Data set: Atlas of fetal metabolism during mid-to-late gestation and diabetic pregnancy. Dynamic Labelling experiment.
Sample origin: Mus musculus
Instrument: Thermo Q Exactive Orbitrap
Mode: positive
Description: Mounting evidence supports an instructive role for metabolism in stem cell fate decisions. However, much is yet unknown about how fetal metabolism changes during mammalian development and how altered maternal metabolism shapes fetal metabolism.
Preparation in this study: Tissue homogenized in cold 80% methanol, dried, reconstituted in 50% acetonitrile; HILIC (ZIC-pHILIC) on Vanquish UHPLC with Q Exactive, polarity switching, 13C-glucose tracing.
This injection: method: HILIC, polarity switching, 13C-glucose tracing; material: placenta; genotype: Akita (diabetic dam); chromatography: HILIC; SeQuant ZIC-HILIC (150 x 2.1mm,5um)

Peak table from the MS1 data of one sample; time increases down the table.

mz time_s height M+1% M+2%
385.272 93 1.6e5 - -
118.086 93 1.2e5 - -
234.076 97 7.1e5 6 4
654.329 100 1.1e6 - -
748.524 100 2.2e5 - -
109.101 100 1.9e5 - -
792.550 100 1.5e5 - -
219.174 100 1.1e5 - -
485.288 103 5.2e5 - -
764.519 103 1.7e5 - -
768.550 103 1.7e5 41 -
663.451 103 1.4e5 - -
282.278 106 6.4e8 20 2
563.549 106 1.1e8 40 8
280.263 106 1.1e8 20 8
284.294 106 2.5e7 20 2
561.533 106 2.4e7 35 -
265.252 106 1.7e7 18 1
263.236 106 1.7e7 18 -
247.241 106 5.6e6 20 -
245.226 106 4.3e6 17 5
172.133 106 3.4e6 7 -
310.309 106 3.1e6 25 -
298.273 106 2.7e6 18 -
109.101 106 2.6e6 8 -
304.260 106 2.5e6 17 -
170.117 106 2.3e6 - -
198.185 106 1.9e6 15 -
302.244 106 1.8e6 14 -
806.566 106 1.6e6 43 -
184.169 106 1.6e6 13 -
153.090 106 1.6e6 10 -
559.518 106 1.5e6 50 -
135.080 106 1.5e6 - -
142.122 106 1.5e6 - -
155.106 106 1.4e6 8 -
226.216 106 1.4e6 - -
212.200 106 1.3e6 - -
188.128 106 1.2e6 - -
170.153 106 1.2e6 - -
70.569 106 1.2e6 - -
338.340 106 1.2e6 22 -
156.138 106 1.2e6 - -
118.065 106 1.1e6 - -
591.580 106 1.0e6 - -
107.086 106 1.0e6 - -
125.096 106 1.0e6 - -
611.533 106 9.3e5 - -
240.231 106 9.0e5 - -
114.091 106 9.0e5 - -
312.324 106 8.7e5 25 -
149.132 106 8.4e5 - -
135.116 106 8.3e5 - -
163.148 106 7.5e5 - -
352.244 106 7.4e5 - -
283.298 106 7.3e5 - -
182.153 106 6.9e5 - -
128.107 106 6.9e5 - -
194.114 106 6.4e5 - -
83.085 106 5.8e5 - -
111.080 106 5.2e5 - -
834.597 106 5.0e5 61 24
593.596 106 4.9e5 - -
71.085 106 4.8e5 - -
123.117 106 4.8e5 - -
196.169 106 4.6e5 - -
177.163 106 4.6e5 - -
210.185 106 4.6e5 - -
780.550 106 4.5e5 47 -
121.101 106 4.3e5 - -
224.200 106 4.1e5 - -
165.127 106 4.0e5 - -
179.179 106 3.9e5 - -
165.163 106 3.9e5 - -
191.179 106 3.6e5 - -
133.101 106 3.6e5 - -
153.127 106 3.5e5 - -
171.101 106 3.4e5 - -
119.085 106 3.3e5 - -
152.106 106 3.3e5 - -
139.111 106 3.3e5 - -
147.116 106 3.3e5 - -
167.143 106 3.3e5 - -
175.148 106 3.2e5 - -
137.132 106 3.1e5 - -
181.158 106 3.0e5 - -
151.148 106 2.8e5 - -
95.086 106 2.8e5 - -
832.580 106 2.7e5 46 -
81.070 106 2.6e5 - -
137.096 106 2.6e5 - -
756.550 106 2.6e5 55 -
279.231 106 2.5e5 - -
189.163 106 2.5e5 - -
93.070 106 2.4e5 - -
70.065 106 2.4e5 - -
210.148 106 2.3e5 - -
91.054 106 2.3e5 - -
270.279 106 2.3e5 - -
325.320 106 2.3e5 - -
161.132 106 2.3e5 - -
193.122 106 2.2e5 - -
830.565 106 2.2e5 54 -
195.174 106 2.1e5 - -
209.189 106 2.1e5 - -
70.820 106 2.1e5 - -
193.158 106 2.0e5 - -
117.070 106 2.0e5 - -
700.570 106 1.9e5 - -
111.117 106 1.8e5 - -
100.075 106 1.7e5 - -
296.294 106 1.7e5 - -
804.548 106 1.6e5 - -
175.111 106 1.5e5 - -
72.042 106 1.3e5 - -
105.069 106 1.3e5 - -
837.613 106 1.3e5 - -
792.585 106 1.3e5 - -
195.137 106 1.1e5 - -
209.153 106 9.4e4 - -
256.263 109 4.1e7 18 1
537.533 109 1.1e7 39 6
387.179 109 5.0e6 24 -
228.231 109 4.1e6 12 -
782.566 109 3.6e6 48 29
278.247 109 2.6e6 21 29
758.566 109 2.6e6 48 -
296.257 109 1.9e6 23 -
810.597 109 1.8e6 53 17
760.582 109 1.5e6 40 16
535.518 109 1.4e6 30 -
404.205 109 1.2e6 - -
320.254 109 9.5e5 - -
808.581 109 8.9e5 52 -
734.566 109 8.8e5 41 -
509.503 109 8.2e5 - -
294.241 109 7.5e5 - -
297.289 109 7.4e5 - -
283.117 109 6.6e5 - -
732.551 109 6.2e5 51 -
482.322 109 5.3e5 - -
245.185 109 4.8e5 - -
511.519 109 4.6e5 - -
438.296 109 4.5e5 - -
267.122 109 4.2e5 - -
243.182 109 4.1e5 - -
261.221 109 4.0e5 - -
766.571 109 2.7e5 - -
168.138 109 2.7e5 - -
85.100 109 2.2e5 - -
276.231 109 1.9e5 - -
312.251 109 1.8e5 - -
706.535 109 1.8e5 - -
97.100 109 1.6e5 - -
86.951 109 1.5e5 - -
538.516 109 1.5e5 - -
768.585 109 1.5e5 - -
86.059 109 1.4e5 - -
730.534 109 1.4e5 - -
151.111 109 1.3e5 - -
281.246 109 1.2e5 - -
81.069 109 1.2e5 - -
794.600 109 1.2e5 - -
179.143 109 1.2e5 - -
746.564 109 1.1e5 - -
87.062 109 1.1e5 - -
97.065 109 9.6e4 - -
84.284 109 8.5e4 - -
83.061 109 8.4e4 - -
200.200 112 2.9e6 - -
703.572 112 2.6e6 39 -
786.597 112 1.2e6 60 24
701.556 112 6.4e5 60 -
288.288 112 5.9e5 - -
231.170 112 5.1e5 - -
401.158 112 3.2e5 - -
228.195 112 2.9e5 - -
212.164 112 2.7e5 - -
158.153 112 1.5e5 - -
520.507 112 1.4e5 - -
754.533 112 8.8e4 - -
524.369 115 1.4e7 29 5
544.338 115 2.3e6 31 -
520.338 115 1.9e6 28 -
400.341 115 1.8e6 22 -
522.354 115 1.7e6 - -
546.351 115 1.5e6 25 -
428.372 115 6.7e5 - -
568.337 115 6.3e5 - -
480.343 115 4.0e5 - -
107.070 115 2.1e5 - -
184.073 115 2.0e5 - -
725.554 115 1.7e5 - -
200.164 115 1.5e5 - -
89.060 115 1.1e5 - -
805.552 115 1.0e5 - -
496.338 118 1.9e7 28 -
518.320 118 2.2e6 25 -
372.310 118 9.5e5 - -
370.294 118 5.6e5 - -
104.107 118 4.7e5 - -
173.117 118 4.4e5 - -
217.154 118 3.7e5 - -
510.354 118 2.7e5 - -
347.220 118 2.2e5 - -
345.205 118 1.2e5 - -
158.117 121 3.8e5 - -
120.081 121 2.2e5 - -
166.086 121 1.8e5 - -
239.138 121 1.4e5 - -
132.102 121 1.0e5 - -
141.091 121 9.5e4 - -
203.138 124 1.4e6 - -
170.117 124 9.8e5 - -
184.133 124 7.5e5 - -
233.149 124 6.0e5 - -
99.055 124 2.5e5 - -
189.123 124 2.1e5 - -
190.049 124 2.1e5 - -
86.097 124 1.9e5 - -
144.102 124 1.9e5 - -
104.071 124 1.5e5 - -
190.107 124 1.4e5 - -
104.053 124 1.1e5 - -
167.106 124 8.4e4 - -
212.094 127 5.9e6 7 4
234.076 127 9.4e5 7 4
171.112 127 6.9e5 9 -
260.185 127 3.4e5 - -
300.289 127 1.3e5 20 -
128.953 130 6.2e5 - -
194.084 130 1.5e5 - -
234.917 130 1.1e5 - -
250.050 130 1.0e5 - -
88.076 130 9.1e4 - -
258.169 133 1.2e5 - -
181.025 137 2.0e5 - -
302.195 137 1.0e5 16 -
208.154 140 9.3e4 10 -
298.096 144 3.9e5 11 4
123.050 157 2.3e5 - -
134.027 157 1.5e5 - -
123.049 157 1.0e5 - -
123.055 160 3.7e7 7 -
124.052 160 3.0e5 7 -
136.039 160 1.3e5 7 -
154.049 160 1.2e5 7 -
123.059 164 1.4e5 - -
153.065 167 1.2e6 7 -
95.086 167 8.4e4 - -
246.169 177 4.3e5 12 -
134.027 177 3.0e5 4 -
191.048 177 1.8e5 6 5
134.060 177 9.9e4 - -
220.117 181 9.1e5 9 1
141.065 181 1.6e5 6 -
242.099 181 1.4e5 10 -
232.153 191 6.4e5 13 10
240.101 191 3.8e5 16 -
202.179 191 8.9e4 9 -
268.103 207 1.4e6 11 1
114.055 207 1.4e5 7 5
276.179 211 4.0e5 14 2
136.061 220 3.7e5 6 -
171.149 227 3.2e5 - -
204.043 227 1.6e5 6 -
120.081 230 1.9e7 9 -
166.086 230 1.6e7 10 -
114.066 230 3.2e6 4 -
210.049 230 3.9e5 9 -
149.059 230 3.5e5 - -
193.094 230 1.6e5 - -
228.097 230 1.5e5 12 -
219.097 230 1.4e5 18 15
190.086 230 1.1e5 - -
138.054 230 8.4e4 - -
218.138 233 2.3e6 25 6
166.072 233 2.6e5 7 3
198.087 236 9.4e4 10 -
158.117 240 9.4e6 9 -
241.154 240 1.0e5 17 -
163.079 243 3.0e5 - -
255.090 246 1.5e5 - -
104.071 246 1.1e5 - -
137.045 250 1.2e7 6 -
159.027 250 1.1e6 6 -
84.045 250 2.9e5 4 -
138.042 250 1.5e5 - -
200.127 250 1.3e5 12 -
162.075 253 7.3e6 8 2
86.097 253 3.1e6 6 -
130.050 253 1.6e6 7 3
116.071 253 1.2e6 6 -
209.091 253 5.8e5 11 -
145.049 253 5.7e5 7 -
175.001 253 4.7e5 - -
192.065 253 3.2e5 10 -
112.051 253 2.2e5 5 -
206.039 253 1.1e5 - -
184.057 253 9.7e4 - -
136.075 256 1.1e5 10 -
132.102 259 7.7e6 0 1
133.105 259 5.7e5 2 -
178.086 259 1.5e5 14 -
176.065 259 1.2e5 - -
144.106 259 1.0e5 - -
217.067 263 1.8e5 - -
144.101 266 2.0e7 0 -
262.164 266 1.8e6 13 1
145.105 266 1.5e6 3 -
250.050 270 4.4e5 7 -
186.112 270 3.7e5 - -
204.132 270 3.2e5 - -
204.115 270 2.9e5 - -
204.130 270 2.7e5 - -
205.120 270 1.7e5 - -
76.076 270 1.3e5 - -
204.122 272 6.0e7 12 16
150.058 272 2.1e6 6 5
307.043 272 2.1e6 12 -
133.031 272 1.2e6 6 -
104.053 272 4.8e5 - -
85.029 272 1.8e5 - -
291.069 276 7.5e5 11 -
85.028 276 1.3e5 - -
137.045 279 4.5e6 6 1
269.087 279 2.7e5 - -
118.098 279 2.5e5 - -
193.154 279 1.3e5 - -
303.190 279 1.1e5 - -
118.082 282 3.1e6 3 2
118.090 282 2.7e6 5 73
321.201 282 1.3e6 20 17
118.080 282 9.4e5 8 8
118.078 282 5.8e5 14 13
118.078 282 4.1e5 - -
257.146 285 3.8e6 9 -
119.083 285 1.7e6 4 -
140.068 285 1.4e6 - -
188.070 285 1.4e6 12 -
205.096 285 6.5e5 - -
118.096 285 3.5e5 - -
236.162 285 2.0e5 - -
118.189 285 1.6e5 - -
352.242 285 1.1e5 - -
118.086 288 4.6e8 0 -
235.164 288 2.8e7 10 1
119.089 288 2.6e7 2 -
273.120 288 1.7e6 11 7
491.303 288 4.2e5 - -
374.224 288 1.5e5 - -
218.138 288 1.3e5 - -
118.090 291 3.6e6 4 54
118.082 291 2.9e6 3 3
118.083 291 2.5e6 3 19
156.042 291 2.1e6 6 7
118.073 291 4.6e5 - -
507.277 291 1.6e5 - -
118.093 294 6.2e5 - -
118.101 294 3.2e5 - -
118.067 294 1.9e5 - -
118.106 294 1.5e5 - -
118.071 297 3.5e5 - -
144.927 297 2.8e5 - -
248.148 300 3.0e6 15 4
114.091 300 1.9e5 - -
138.055 307 2.8e6 7 -
166.086 309 6.9e5 9 -
124.087 309 3.4e5 6 -
170.092 313 2.2e6 7 1
72.081 313 9.4e5 8 -
115.050 313 8.6e5 4 -
133.060 313 6.2e5 5 -
90.055 313 2.7e5 4 -
212.094 316 4.6e6 7 4
104.071 316 6.3e5 4 -
112.051 316 2.0e5 4 6
194.084 316 9.3e4 8 -
282.047 316 9.1e4 8 9
250.050 320 7.7e5 - -
130.086 320 2.2e5 - -
188.128 323 1.9e5 10 -
148.096 323 1.3e5 6 -
160.901 326 4.9e5 1 14
190.012 326 9.1e4 - -
130.086 330 8.3e5 7 -
176.875 330 5.8e5 1 20
94.930 330 4.4e5 - -
182.081 333 2.3e6 10 -
165.054 333 1.1e6 9 -
136.075 333 1.1e6 9 -
176.128 333 4.2e5 8 16
123.044 333 4.2e5 7 -
166.072 333 2.9e5 5 -
119.049 333 2.6e5 10 -
234.133 333 2.0e5 15 3
147.044 333 1.9e5 - -
114.091 333 1.5e5 - -
216.122 333 1.3e5 11 -
203.138 333 1.2e5 8 -
